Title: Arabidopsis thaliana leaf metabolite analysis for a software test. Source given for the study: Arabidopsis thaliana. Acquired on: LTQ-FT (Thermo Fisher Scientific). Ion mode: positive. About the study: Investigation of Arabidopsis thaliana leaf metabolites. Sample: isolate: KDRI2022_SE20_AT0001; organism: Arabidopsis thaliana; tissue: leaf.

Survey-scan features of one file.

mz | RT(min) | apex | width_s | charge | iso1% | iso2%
870.548 | 39.00 | 3.4e4 | 12 | 1 | 39 | -
446.225 | 39.00 | 2.3e4 | 9 | - | - | -
1032.583 | 39.00 | 1.3e4 | 27 | - | - | -
665.390 | 39.04 | 2.4e4 | 26 | - | - | -
786.464 | 39.04 | 2.3e4 | 16 | - | - | -
998.571 | 39.04 | 2.1e4 | 23 | 1 | 80 | -
1034.564 | 39.04 | 1.3e4 | 16 | - | - | -
764.459 | 39.08 | 9.6e4 | 11 | 1 | 56 | 14
840.493 | 39.08 | 9.0e4 | 14 | 1 | 43 | -
747.433 | 39.08 | 8.9e4 | 14 | 1 | 49 | -
769.414 | 39.08 | 6.5e4 | 11 | 1 | 31 | -
845.449 | 39.08 | 5.4e4 | 11 | 1 | 44 | -
823.468 | 39.08 | 4.2e4 | 11 | - | - | -
235.177 | 39.08 | 2.8e4 | 30 | - | - | -
773.448 | 39.08 | 2.1e4 | 14 | - | - | -
661.432 | 39.08 | 2.1e4 | 9 | - | - | -
747.417 | 39.08 | 2.1e4 | 9 | - | - | -
996.555 | 39.08 | 1.9e4 | 26 | - | - | -
764.442 | 39.08 | 1.4e4 | 9 | - | - | -
1034.592 | 39.11 | 4.5e4 | 21 | - | - | -
991.526 | 39.11 | 3.0e4 | 20 | - | - | -
830.482 | 39.11 | 2.3e4 | 11 | - | - | -
845.416 | 39.11 | 2.1e4 | 7 | - | - | -
852.512 | 39.11 | 1.7e4 | 23 | - | - | -
823.436 | 39.11 | 1.5e4 | 11 | - | - | -
987.573 | 39.15 | 4.7e4 | 22 | - | - | -
1029.585 | 39.15 | 3.6e4 | 22 | - | - | -
1033.537 | 39.15 | 3.1e4 | 24 | - | - | -
1012.559 | 39.15 | 2.0e4 | 20 | - | - | -
1028.555 | 39.15 | 1.5e4 | 20 | - | - | -
1039.549 | 39.15 | 1.2e4 | 16 | - | - | -
857.470 | 39.15 | 1.2e4 | 32 | - | - | -
726.428 | 39.19 | 3.1e4 | 20 | 1 | 41 | -
858.523 | 39.19 | 2.2e4 | 12 | - | - | -
731.361 | 39.19 | 1.3e4 | 18 | 1 | 62 | -
224.186 | 39.19 | 1.2e4 | 46 | - | - | -
987.549 | 39.19 | 1.2e4 | 18 | - | - | -
1032.613 | 39.22 | 4.4e4 | 12 | 1 | 48 | -
731.383 | 39.22 | 3.5e4 | 18 | 1 | 43 | -
249.206 | 39.22 | 1.6e4 | 31 | - | - | -
378.025 | 39.22 | 1.5e4 | 43 | - | - | -
902.549 | 39.22 | 1.4e4 | 16 | - | - | -
742.423 | 39.26 | 3.1e4 | 15 | 1 | 46 | -
1005.542 | 39.26 | 2.2e4 | 22 | - | - | -
271.188 | 39.26 | 1.5e4 | 68 | - | - | -
609.327 | 39.26 | 1.4e4 | 9 | - | - | -
986.570 | 39.31 | 7.6e4 | 22 | - | - | -
747.394 | 39.31 | 7.4e4 | 13 | 1 | 45 | -
707.401 | 39.31 | 7.4e4 | 13 | 1 | 35 | -
1001.590 | 39.31 | 3.9e4 | 25 | - | - | -
1011.555 | 39.31 | 3.1e4 | 22 | - | - | -
689.390 | 39.31 | 2.8e4 | 13 | 1 | 44 | 87
969.545 | 39.31 | 2.6e4 | 20 | 1 | 69 | -
986.545 | 39.31 | 2.2e4 | 22 | - | - | -
992.529 | 39.31 | 2.0e4 | 18 | - | - | -
986.503 | 39.31 | 1.4e4 | 18 | - | - | -
969.581 | 39.31 | 1.2e4 | 20 | - | - | -
1004.618 | 39.34 | 6.3e4 | 21 | 1 | 54 | 15
1028.582 | 39.34 | 5.7e4 | 22 | - | - | -
236.184 | 39.34 | 4.0e4 | 11 | - | - | -
377.042 | 39.34 | 3.5e4 | 49 | - | - | -
1009.573 | 39.34 | 2.6e4 | 24 | 1 | 58 | -
379.039 | 39.34 | 2.6e4 | 44 | - | - | -
988.594 | 39.34 | 2.2e4 | 24 | - | - | -
1034.536 | 39.34 | 1.7e4 | 34 | - | - | -
1098.588 | 39.34 | 1.5e4 | 13 | - | - | -
1011.531 | 39.34 | 1.4e4 | 20 | 1 | 57 | -
876.534 | 39.34 | 1.3e4 | 8 | - | - | -
809.470 | 39.34 | 1.3e4 | 18 | - | - | -
982.576 | 39.34 | 1.2e4 | 9 | - | - | -
849.464 | 39.34 | 1.2e4 | 36 | - | - | -
454.293 | 39.37 | 3.3e4 | 12 | - | - | -
235.177 | 39.37 | 2.6e4 | 35 | - | - | -
824.509 | 39.37 | 2.5e4 | 10 | - | - | -
1004.593 | 39.37 | 2.0e4 | 17 | 1 | 59 | -
1120.731 | 39.37 | 1.2e4 | 42 | - | - | -
1081.561 | 39.44 | 1.3e4 | 18 | - | - | -
1018.598 | 39.47 | 8.1e4 | 11 | 1 | 56 | 22
987.591 | 39.47 | 3.1e4 | 33 | - | - | -
407.728 | 39.47 | 2.2e4 | 9 | - | - | -
1023.552 | 39.47 | 2.0e4 | 13 | - | - | -
1018.570 | 39.47 | 1.9e4 | 13 | 1 | 66 | -
1118.693 | 39.47 | 1.3e4 | 61 | 1 | 84 | -
828.494 | 39.50 | 6.2e4 | 11 | 1 | 29 | -
405.251 | 39.50 | 4.4e4 | 9 | 2 | 47 | -
829.436 | 39.50 | 3.6e4 | 15 | 1 | 52 | 52
824.463 | 39.50 | 3.2e4 | 9 | 1 | 47 | -
828.464 | 39.50 | 3.0e4 | 16 | - | - | -
807.436 | 39.50 | 2.6e4 | 9 | 1 | 49 | -
416.214 | 39.50 | 2.4e4 | 13 | - | - | -
416.716 | 39.50 | 2.1e4 | 11 | - | - | -
613.411 | 39.50 | 2.0e4 | 19 | - | - | -
810.540 | 39.50 | 2.0e4 | 11 | - | - | -
839.520 | 39.50 | 2.0e4 | 27 | - | - | -
824.433 | 39.50 | 1.9e4 | 7 | - | - | -
663.361 | 39.50 | 1.2e4 | 12 | - | - | -
775.447 | 39.53 | 9.7e4 | 13 | 1 | 45 | -
815.409 | 39.53 | 9.5e4 | 13 | 1 | 45 | 12
793.457 | 39.53 | 6.1e4 | 11 | 1 | 41 | -
663.375 | 39.53 | 5.2e4 | 11 | 1 | 47 | -
677.377 | 39.53 | 4.4e4 | 11 | 1 | 39 | -
757.454 | 39.53 | 3.5e4 | 15 | 1 | 64 | -
833.449 | 39.53 | 3.0e4 | 11 | 1 | 67 | -
631.421 | 39.53 | 2.8e4 | 11 | - | - | -
405.238 | 39.53 | 2.3e4 | 11 | 2 | 57 | -
405.257 | 39.53 | 1.9e4 | 13 | - | - | -
407.716 | 39.53 | 1.6e4 | 11 | - | - | -
807.404 | 39.53 | 1.4e4 | 11 | - | - | -
815.479 | 39.56 | 4.2e4 | 13 | - | - | -
775.423 | 39.56 | 3.2e4 | 18 | 1 | 50 | -
249.206 | 39.56 | 1.8e4 | 33 | - | - | -
735.432 | 39.59 | 1.8e4 | 13 | - | - | -
810.399 | 39.59 | 1.5e4 | 38 | - | - | -
439.216 | 39.62 | 2.9e4 | 6 | - | - | -
419.739 | 39.62 | 1.8e4 | 11 | - | - | -
839.503 | 39.66 | 7.1e4 | 13 | 1 | 40 | -
770.470 | 39.66 | 4.7e4 | 16 | 1 | 45 | -
886.555 | 39.66 | 3.3e4 | 18 | - | - | -
856.549 | 39.66 | 3.0e4 | 12 | - | - | -
842.528 | 39.66 | 2.0e4 | 11 | - | - | -
419.727 | 39.66 | 1.8e4 | 11 | - | - | -
854.527 | 39.66 | 1.7e4 | 20 | - | - | -
271.188 | 39.66 | 1.6e4 | 29 | - | - | -
819.492 | 39.66 | 1.2e4 | 11 | - | - | -
428.240 | 39.70 | 3.3e4 | 11 | - | - | -
677.414 | 39.70 | 2.8e4 | 11 | 1 | 47 | -
428.260 | 39.70 | 2.5e4 | 7 | - | - | -
872.500 | 39.70 | 2.2e4 | 16 | 1 | 65 | 78
822.474 | 39.70 | 1.9e4 | 11 | - | - | -
428.231 | 39.70 | 1.9e4 | 9 | - | - | -
874.518 | 39.73 | 6.1e4 | 11 | 1 | 63 | -
266.233 | 39.73 | 3.6e4 | 9 | - | - | -
879.474 | 39.73 | 2.8e4 | 9 | - | - | -
871.483 | 39.77 | 4.9e4 | 11 | - | - | -
854.455 | 39.77 | 4.9e4 | 11 | - | - | -
998.571 | 39.81 | 4.9e4 | 21 | 1 | 73 | -
981.545 | 39.81 | 4.5e4 | 20 | - | - | -
1003.526 | 39.81 | 1.5e4 | 14 | 1 | 93 | -
998.546 | 39.81 | 1.2e4 | 15 | - | - | -
793.457 | 39.85 | 5.6e4 | 12 | - | - | -
810.454 | 39.85 | 4.9e4 | 12 | - | - | -
266.233 | 39.85 | 4.7e4 | 17 | - | - | -
631.422 | 39.85 | 4.0e4 | 12 | 1 | 37 | -
815.409 | 39.85 | 2.4e4 | 9 | - | - | -
235.183 | 39.85 | 2.2e4 | 31 | - | - | -
982.634 | 39.85 | 1.7e4 | 28 | - | - | -
724.428 | 39.89 | 4.9e4 | 14 | - | - | -
832.455 | 39.89 | 1.4e4 | 16 | - | - | -
826.447 | 39.89 | 1.3e4 | 14 | - | - | -
809.471 | 39.93 | 5.7e4 | 14 | - | - | -
990.542 | 39.93 | 3.5e4 | 26 | - | - | -
986.589 | 39.93 | 2.3e4 | 17 | - | - | -
1102.703 | 39.93 | 1.8e4 | 53 | - | - | -
491.780 | 39.93 | 1.4e4 | 22 | - | - | -
482.776 | 39.97 | 1.0e5 | 22 | 2 | 97 | -
482.783 | 39.97 | 4.0e4 | 22 | 2 | 96 | -
241.379 | 39.97 | 2.6e4 | 10 | - | - | -
321.832 | 39.97 | 2.4e4 | 12 | - | - | -
823.487 | 39.97 | 2.4e4 | 12 | - | - | -
709.481 | 39.97 | 1.9e4 | 30 | - | - | -
985.001 | 39.97 | 1.6e4 | 22 | - | - | -
494.269 | 39.97 | 1.4e4 | 24 | - | - | -
322.181 | 39.97 | 1.4e4 | 17 | - | - | -
320.722 | 40.01 | 4.8e4 | 10 | - | - | -
623.433 | 40.01 | 4.8e4 | 12 | 1 | 41 | -
401.750 | 40.01 | 4.5e4 | 19 | - | - | -
1259.824 | 40.01 | 3.0e4 | 12 | 1 | 59 | -
1127.604 | 40.01 | 2.9e4 | 19 | - | - | -
1289.661 | 40.01 | 2.4e4 | 15 | - | - | -
401.743 | 40.01 | 1.6e4 | 10 | - | - | -
321.857 | 40.01 | 1.6e4 | 17 | - | - | -
482.746 | 40.05 | 9.3e4 | 17 | 2 | 64 | -
321.842 | 40.05 | 8.0e4 | 15 | 3 | 34 | -
321.847 | 40.05 | 6.3e4 | 12 | - | - | -
733.417 | 40.05 | 4.2e4 | 10 | - | - | -
641.411 | 40.05 | 4.1e4 | 12 | - | - | -
321.851 | 40.05 | 3.1e4 | 12 | - | - | -
641.467 | 40.05 | 2.9e4 | 12 | - | - | -
887.477 | 40.05 | 2.5e4 | 24 | - | - | -
241.381 | 40.05 | 2.5e4 | 10 | - | - | -
321.853 | 40.05 | 2.4e4 | 12 | - | - | -
966.389 | 40.05 | 2.2e4 | 19 | - | - | -
803.419 | 40.05 | 1.9e4 | 22 | 1 | 65 | -
947.540 | 40.09 | 3.6e4 | 17 | 1 | 83 | -
870.451 | 40.09 | 3.4e4 | 12 | - | - | -
689.391 | 40.09 | 3.2e4 | 22 | - | - | -
320.724 | 40.09 | 3.1e4 | 12 | - | - | -
493.768 | 40.09 | 2.3e4 | 26 | - | - | -
1448.826 | 40.09 | 1.9e4 | 10 | - | - | -
987.416 | 40.09 | 1.9e4 | 17 | 1 | 72 | -
491.758 | 40.09 | 1.3e4 | 28 | - | - | -
872.539 | 40.13 | 6.6e4 | 12 | 1 | 44 | -
491.290 | 40.13 | 5.3e4 | 28 | 2 | 68 | -
877.494 | 40.13 | 4.3e4 | 14 | - | - | -
985.025 | 40.13 | 4.2e4 | 12 | 2 | 63 | -
491.281 | 40.13 | 3.5e4 | 26 | 2 | 47 | -
491.257 | 40.13 | 3.1e4 | 24 | 2 | 45 | -
1125.654 | 40.13 | 1.3e4 | 35 | - | - | -
982.609 | 40.17 | 8.6e4 | 28 | 1 | 61 | 23
902.549 | 40.17 | 6.0e4 | 14 | 1 | 53 | -
491.270 | 40.17 | 5.3e4 | 26 | 2 | 54 | -
502.251 | 40.17 | 5.1e4 | 14 | 2 | 55 | -
1101.699 | 40.17 | 2.7e4 | 235 | - | - | -
493.747 | 40.17 | 2.3e4 | 26 | - | - | -
491.297 | 40.17 | 2.2e4 | 24 | - | - | -
266.233 | 40.21 | 4.3e4 | 19 | - | - | -
855.513 | 40.21 | 3.0e4 | 31 | - | - | -
739.427 | 40.21 | 2.3e4 | 11 | - | - | -
828.515 | 40.21 | 2.1e4 | 15 | - | - | -
756.454 | 40.25 | 8.2e4 | 22 | - | - | -
1020.614 | 40.25 | 1.5e4 | 25 | - | - | -
858.524 | 40.29 | 9.5e4 | 11 | 1 | 47 | -
841.497 | 40.29 | 5.0e4 | 9 | 1 | 78 | 43
810.417 | 40.29 | 4.5e4 | 33 | - | - | -
863.479 | 40.29 | 4.0e4 | 9 | - | - | -
886.555 | 40.29 | 1.9e4 | 17 | - | - | -
854.527 | 40.29 | 1.7e4 | 8 | - | - | -
837.501 | 40.29 | 1.7e4 | 37 | - | - | -
1014.602 | 40.32 | 2.2e4 | 12 | - | - | -
756.438 | 40.32 | 1.8e4 | 17 | - | - | -
808.485 | 40.32 | 1.5e4 | 8 | - | - | -
872.527 | 40.36 | 5.0e4 | 15 | 1 | 41 | 60
776.467 | 40.36 | 4.1e4 | 12 | - | - | -
757.456 | 40.36 | 3.8e4 | 26 | 1 | 54 | -
677.377 | 40.36 | 2.2e4 | 12 | - | - | -
861.443 | 40.36 | 2.1e4 | 14 | 1 | 50 | -
803.478 | 40.36 | 1.3e4 | 8 | - | - | -
861.463 | 40.39 | 8.7e4 | 14 | 1 | 40 | -
856.488 | 40.39 | 5.7e4 | 14 | 1 | 45 | -
637.359 | 40.39 | 5.7e4 | 12 | 1 | 39 | -
663.375 | 40.39 | 3.8e4 | 21 | 1 | 51 | -
721.417 | 40.39 | 3.6e4 | 15 | 1 | 34 | -
379.039 | 40.39 | 2.1e4 | 15 | - | - | -
770.470 | 40.39 | 1.9e4 | 26 | - | - | -
637.347 | 40.39 | 1.8e4 | 10 | - | - | -
821.469 | 40.39 | 1.3e4 | 8 | - | - | -
810.918 | 40.42 | 4.5e4 | 60 | 1 | 16 | -
839.481 | 40.42 | 3.9e4 | 14 | 1 | 47 | -
824.519 | 40.42 | 1.5e4 | 14 | - | - | -
236.184 | 40.46 | 4.3e4 | 14 | - | - | -
1032.648 | 40.46 | 2.1e4 | 10 | - | - | -
856.542 | 40.46 | 2.0e4 | 16 | 1 | 54 | -
831.451 | 40.49 | 7.8e4 | 12 | 1 | 43 | -
1032.538 | 40.49 | 5.4e4 | 14 | 1 | 66 | 22
857.468 | 40.49 | 4.7e4 | 26 | 1 | 46 | -
997.576 | 40.49 | 4.3e4 | 14 | 1 | 63 | -
1037.540 | 40.49 | 4.3e4 | 14 | 1 | 66 | -
1015.587 | 40.49 | 3.7e4 | 14 | 1 | 56 | 27
673.469 | 40.49 | 2.2e4 | 8 | - | - | -
812.522 | 40.49 | 1.8e4 | 10 | - | - | -
835.522 | 40.49 | 1.7e4 | 20 | - | - | -
540.613 | 40.49 | 1.5e4 | 24 | - | - | -
997.550 | 40.49 | 1.3e4 | 12 | - | - | -
1015.561 | 40.49 | 1.3e4 | 18 | - | - | -
516.308 | 40.49 | 1.3e4 | 12 | - | - | -
852.493 | 40.53 | 2.6e4 | 12 | - | - | -
852.460 | 40.53 | 1.6e4 | 10 | - | - | -
908.503 | 40.56 | 4.7e4 | 14 | 1 | 62 | -
902.550 | 40.56 | 4.7e4 | 24 | 1 | 42 | -
828.515 | 40.56 | 4.3e4 | 14 | - | - | -
583.416 | 40.56 | 3.6e4 | 16 | - | - | -
891.475 | 40.56 | 3.1e4 | 14 | - | - | -
663.412 | 40.56 | 1.8e4 | 8 | - | - | -
913.458 | 40.56 | 1.7e4 | 8 | - | - | -
779.496 | 40.59 | 3.6e4 | 32 | 1 | 46 | -
810.400 | 40.59 | 1.7e4 | 12 | - | - | -
761.449 | 40.63 | 7.0e4 | 14 | 1 | 44 | -
613.411 | 40.63 | 7.0e4 | 14 | - | - | -
778.475 | 40.63 | 6.6e4 | 14 | - | - | -
893.469 | 40.63 | 4.0e4 | 10 | 1 | 45 | -
842.529 | 40.63 | 3.6e4 | 14 | - | - | -
783.431 | 40.63 | 3.0e4 | 18 | - | - | -
407.729 | 40.63 | 3.0e4 | 16 | 2 | 43 | -
405.753 | 40.63 | 2.9e4 | 12 | - | - | -
631.410 | 40.63 | 2.6e4 | 10 | 1 | 66 | -
709.454 | 40.63 | 2.4e4 | 11 | - | - | -
831.432 | 40.63 | 2.3e4 | 30 | - | - | -
825.499 | 40.63 | 2.3e4 | 10 | - | - | -
405.238 | 40.63 | 2.2e4 | 14 | 2 | 67 | -
826.525 | 40.63 | 2.1e4 | 32 | 1 | 56 | -
824.479 | 40.63 | 1.7e4 | 22 | - | - | -
405.231 | 40.63 | 1.6e4 | 11 | - | - | -
407.735 | 40.63 | 1.5e4 | 14 | - | - | -
761.432 | 40.63 | 1.4e4 | 10 | - | - | -
407.716 | 40.63 | 1.4e4 | 11 | - | - | -
613.400 | 40.63 | 1.4e4 | 8 | - | - | -
888.513 | 40.66 | 7.2e4 | 11 | 1 | 46 | 18
405.252 | 40.66 | 4.8e4 | 14 | 2 | 38 | -
775.447 | 40.66 | 3.3e4 | 14 | - | - | -
761.485 | 40.66 | 2.8e4 | 14 | - | - | -
893.432 | 40.66 | 2.5e4 | 11 | - | - | -
871.506 | 40.66 | 1.8e4 | 10 | - | - | -
775.420 | 40.66 | 1.7e4 | 14 | - | - | -
835.436 | 40.66 | 1.4e4 | 24 | - | - | -
814.486 | 40.66 | 1.3e4 | 27 | - | - | -
407.724 | 40.66 | 1.3e4 | 10 | - | - | -
835.486 | 40.69 | 7.4e4 | 24 | 1 | 47 | -
266.233 | 40.69 | 4.4e4 | 22 | - | - | -
825.466 | 40.69 | 1.7e4 | 18 | - | - | -
815.497 | 40.69 | 1.4e4 | 8 | - | - | -
854.455 | 40.72 | 7.1e4 | 10 | 1 | 40 | -
949.532 | 40.72 | 6.5e4 | 16 | 1 | 61 | -
871.482 | 40.72 | 5.9e4 | 12 | 1 | 50 | -
824.509 | 40.72 | 5.7e4 | 18 | 1 | 32 | -
984.568 | 40.72 | 4.2e4 | 16 | 1 | 60 | -
236.184 | 40.72 | 4.0e4 | 22 | - | - | -
949.491 | 40.72 | 3.9e4 | 12 | 1 | 58 | -
832.455 | 40.72 | 3.6e4 | 22 | - | - | -
984.524 | 40.72 | 2.8e4 | 18 | 1 | 70 | -
625.447 | 40.72 | 2.8e4 | 18 | - | - | -
835.467 | 40.72 | 2.3e4 | 18 | - | - | -
809.452 | 40.72 | 2.2e4 | 12 | - | - | -
989.523 | 40.72 | 1.9e4 | 10 | - | - | -
413.250 | 40.72 | 1.6e4 | 13 | - | - | -
854.436 | 40.72 | 1.4e4 | 12 | - | - | -
902.531 | 40.72 | 1.4e4 | 25 | - | - | -
832.437 | 40.72 | 1.3e4 | 16 | - | - | -
840.512 | 40.75 | 8.3e4 | 12 | 1 | 47 | -
826.478 | 40.75 | 8.1e4 | 12 | 1 | 38 | -
989.547 | 40.75 | 6.8e4 | 16 | 1 | 70 | -
787.501 | 40.75 | 4.8e4 | 16 | 1 | 50 | -
826.448 | 40.75 | 4.4e4 | 12 | 1 | 39 | -
823.486 | 40.75 | 3.5e4 | 15 | 1 | 64 | -
1123.592 | 40.75 | 2.6e4 | 132 | - | - | -
907.506 | 40.75 | 2.1e4 | 14 | - | - | -
805.475 | 40.75 | 1.8e4 | 16 | - | - | -
376.028 | 40.75 | 1.6e4 | 73 | - | - | -
988.562 | 40.75 | 1.2e4 | 9 | - | - | -
496.341 | 40.79 | 6.8e4 | 13 | 1 | 25 | -
988.587 | 40.79 | 4.5e4 | 20 | 1 | 55 | -
845.468 | 40.79 | 4.4e4 | 10 | 1 | 39 | -
840.494 | 40.79 | 1.8e4 | 10 | - | - | -
496.334 | 40.79 | 1.8e4 | 11 | - | - | -
800.482 | 40.79 | 1.4e4 | 15 | - | - | -
844.508 | 40.82 | 3.9e4 | 15 | 1 | 59 | -
377.042 | 40.82 | 3.4e4 | 52 | - | - | -
610.285 | 40.82 | 3.3e4 | 120 | - | - | -
1000.619 | 40.82 | 3.2e4 | 16 | 1 | 73 | -
803.495 | 40.82 | 3.0e4 | 16 | - | - | -
784.477 | 40.82 | 2.5e4 | 13 | 1 | 49 | -
379.039 | 40.82 | 2.2e4 | 31 | - | - | -
947.475 | 40.82 | 1.8e4 | 15 | 1 | 61 | -
271.188 | 40.82 | 1.5e4 | 12 | - | - | -
965.581 | 40.82 | 1.5e4 | 18 | - | - | -
815.536 | 40.86 | 7.2e4 | 29 | 1 | 28 | -
965.484 | 40.86 | 6.8e4 | 16 | 1 | 58 | 21
1005.518 | 40.86 | 6.0e4 | 14 | 1 | 53 | 17
266.233 | 40.86 | 4.0e4 | 9 | - | - | -
1005.470 | 40.86 | 3.7e4 | 11 | 1 | 55 | -
947.516 | 40.86 | 3.0e4 | 14 | 1 | 59 | -
867.455 | 40.86 | 2.7e4 | 12 | - | - | -
983.562 | 40.86 | 2.7e4 | 9 | - | - | -
705.422 | 40.86 | 2.5e4 | 12 | - | - | -
827.444 | 40.86 | 2.0e4 | 29 | - | - | -
500.295 | 40.86 | 1.9e4 | 9 | - | - | -
500.275 | 40.86 | 1.8e4 | 12 | - | - | -
663.412 | 40.86 | 1.6e4 | 12 | - | - | -
500.288 | 40.86 | 1.4e4 | 14 | - | - | -
819.489 | 40.90 | 4.9e4 | 18 | 1 | 40 | -
808.486 | 40.90 | 3.8e4 | 16 | 1 | 58 | -
813.441 | 40.90 | 3.4e4 | 16 | 1 | 49 | -
764.434 | 40.90 | 3.0e4 | 9 | - | - | -
797.506 | 40.90 | 1.6e4 | 16 | - | - | -
841.474 | 40.90 | 1.4e4 | 14 | - | - | -
791.459 | 40.94 | 4.5e4 | 22 | 1 | 36 | -
842.529 | 40.94 | 4.4e4 | 16 | 1 | 46 | -
847.483 | 40.94 | 3.4e4 | 12 | 1 | 41 | -
908.503 | 40.94 | 2.8e4 | 14 | 1 | 76 | -
673.325 | 40.94 | 2.5e4 | 11 | - | - | -
891.476 | 40.94 | 2.2e4 | 11 | 1 | 58 | -
829.517 | 40.94 | 1.5e4 | 16 | - | - | -
851.518 | 40.98 | 8.5e4 | 23 | 1 | 49 | -
873.499 | 40.98 | 8.0e4 | 13 | 1 | 60 | -
892.433 | 40.98 | 5.4e4 | 11 | 1 | 56 | -
872.538 | 40.98 | 5.3e4 | 11 | 1 | 49 | -
887.456 | 40.98 | 4.6e4 | 11 | - | - | -
877.494 | 40.98 | 3.7e4 | 16 | 1 | 61 | -
708.397 | 40.98 | 3.3e4 | 9 | - | - | -
873.479 | 40.98 | 2.7e4 | 9 | - | - | -
869.528 | 40.98 | 2.6e4 | 17 | - | - | -
887.421 | 40.98 | 2.2e4 | 11 | - | - | -
851.498 | 40.98 | 2.2e4 | 25 | - | - | -
870.395 | 40.98 | 1.9e4 | 13 | - | - | -
842.511 | 40.98 | 1.8e4 | 24 | - | - | -
773.448 | 40.98 | 1.7e4 | 24 | - | - | -
663.375 | 40.98 | 1.4e4 | 14 | - | - | -
872.499 | 40.98 | 1.3e4 | 16 | - | - | -
870.430 | 41.02 | 3.8e4 | 11 | - | - | -
856.536 | 41.02 | 2.2e4 | 14 | - | - | -
843.488 | 41.02 | 1.8e4 | 25 | - | - | -
821.507 | 41.02 | 1.6e4 | 19 | - | - | -
836.517 | 41.05 | 2.6e4 | 17 | 1 | 60 | 58
861.443 | 41.05 | 2.5e4 | 16 | 1 | 47 | -
1060.608 | 41.05 | 2.4e4 | 17 | - | - | -
379.039 | 41.05 | 2.0e4 | 8 | - | - | -
861.463 | 41.08 | 9.4e4 | 16 | 1 | 54 | 17
405.262 | 41.08 | 1.2e4 | 10 | - | - | -
856.489 | 41.11 | 9.9e4 | 16 | 1 | 44 | 16
405.251 | 41.11 | 5.7e4 | 10 | 2 | 44 | -
839.463 | 41.11 | 5.0e4 | 12 | 1 | 51 | -
